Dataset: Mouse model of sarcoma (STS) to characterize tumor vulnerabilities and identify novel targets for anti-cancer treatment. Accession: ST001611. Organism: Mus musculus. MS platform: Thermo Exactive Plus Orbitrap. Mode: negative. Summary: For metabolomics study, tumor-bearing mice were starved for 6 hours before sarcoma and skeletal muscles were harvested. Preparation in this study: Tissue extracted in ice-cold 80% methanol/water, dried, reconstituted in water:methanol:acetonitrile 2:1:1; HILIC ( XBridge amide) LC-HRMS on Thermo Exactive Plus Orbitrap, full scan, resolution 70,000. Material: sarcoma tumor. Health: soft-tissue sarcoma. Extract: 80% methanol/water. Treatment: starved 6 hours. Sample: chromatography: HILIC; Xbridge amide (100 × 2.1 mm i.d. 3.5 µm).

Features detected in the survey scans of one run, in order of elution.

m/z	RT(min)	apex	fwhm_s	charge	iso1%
727.531	2.57	6.4e4	13	1	61
212.023	2.57	3.8e4	19	-	-
123.020	2.57	2.9e4	14	-	-
216.981	2.57	2.9e4	10	-	-
193.070	2.57	2.2e4	7	-	-
487.367	2.59	5.9e4	8	1	33
135.031	2.59	2.1e4	17	-	-
141.924	2.59	9.2e3	7	-	-
714.304	2.61	4.1e4	16	1	23
109.004	2.61	3.1e4	13	-	-
153.992	2.61	2.5e4	8	-	-
479.224	2.61	2.2e4	6	-	-
138.020	2.61	1.6e4	20	-	-
181.000	2.63	1.1e5	18	-	-
134.865	2.63	7.4e4	17	-	-
83.025	2.63	6.3e4	12	-	-
135.945	2.63	6.2e4	18	-	-
203.989	2.63	3.3e4	17	-	-
137.941	2.63	2.6e4	17	-	-
243.968	2.63	1.1e4	7	-	-
773.538	2.65	1.8e5	5	1	46
857.524	2.67	3.3e5	5	1	48
189.004	2.67	3.0e5	5	-	-
861.554	2.67	3.0e5	5	1	39
259.023	2.67	2.9e5	8	-	-
197.032	2.67	2.7e5	6	-	-
859.538	2.67	2.3e5	3	1	60
125.001	2.67	2.2e5	5	-	-
235.997	2.67	1.6e5	5	-	-
161.009	2.67	1.5e5	5	-	-
833.522	2.67	1.5e5	5	-	-
225.994	2.67	1.5e5	5	-	-
115.004	2.67	1.4e5	6	-	-
72.993	2.67	1.3e5	5	-	-
226.012	2.67	1.0e5	5	-	-
261.020	2.67	9.7e4	7	-	-
131.071	2.67	9.6e4	6	-	-
806.501	2.67	9.6e4	7	1	77
881.523	2.67	9.1e4	5	1	86
83.014	2.67	8.0e4	8	-	-
175.025	2.67	7.3e4	8	-	-
88.012	2.67	6.8e4	6	-	-
147.030	2.67	6.4e4	5	-	-
788.546	2.67	5.0e4	8	1	33
831.506	2.67	4.2e4	5	-	-
327.182	2.67	3.7e4	5	-	-
494.281	2.69	3.7e5	5	1	26
434.304	2.69	3.4e5	6	1	33
458.304	2.69	3.3e5	5	1	30
178.064	2.69	3.0e5	6	-	-
87.045	2.69	2.9e5	6	-	-
484.365	2.69	2.2e5	3	-	-
468.265	2.69	2.1e5	6	1	32
85.029	2.69	2.1e5	5	-	-
295.067	2.69	2.0e5	5	-	-
458.349	2.69	1.7e5	5	-	-
432.289	2.69	1.7e5	6	1	24
178.000	2.69	1.4e5	7	-	-
810.532	2.69	1.2e5	6	1	49
114.020	2.69	1.2e5	5	-	-
172.098	2.69	1.1e5	6	-	-
552.272	2.69	1.0e5	5	-	-
148.040	2.69	1.0e5	5	-	-
786.533	2.69	9.8e4	11	1	50
180.061	2.69	8.9e4	6	-	-
416.330	2.69	8.5e4	5	-	-
498.312	2.69	8.0e4	6	1	14
135.990	2.69	7.8e4	8	-	-
832.515	2.69	7.1e4	5	-	-
137.024	2.69	7.0e4	6	-	-
265.075	2.69	6.8e4	3	-	-
307.265	2.69	6.4e4	3	-	-
160.040	2.69	6.0e4	5	-	-
500.291	2.69	5.8e4	6	-	-
202.109	2.69	5.3e4	7	-	-
474.275	2.69	5.2e4	6	-	-
204.067	2.69	4.9e4	5	-	-
524.328	2.69	3.8e4	5	-	-
157.014	2.69	3.5e4	5	-	-
128.035	2.69	3.5e4	9	-	-
514.284	2.69	3.4e4	5	-	-
146.025	2.69	3.2e4	9	-	-
227.129	2.69	3.0e4	5	-	-
822.582	2.69	1.7e4	8	-	-
159.103	2.69	1.6e4	8	-	-
486.336	2.69	1.4e4	5	-	-
488.352	2.69	1.2e4	5	-	-
178.051	2.71	3.1e5	9	-	-
283.264	2.71	2.4e5	9	1	18
134.895	2.71	2.2e5	22	-	-
164.021	2.71	1.9e5	8	-	-
251.202	2.71	1.2e5	5	-	-
621.337	2.71	1.1e5	8	1	43
409.236	2.71	6.8e4	7	-	-
75.009	2.71	6.7e4	12	-	-
221.030	2.71	6.4e4	11	-	-
466.250	2.71	5.5e4	4	-	-
435.252	2.71	4.8e4	9	-	-
462.335	2.71	4.5e4	5	-	-
595.319	2.71	4.4e4	4	-	-
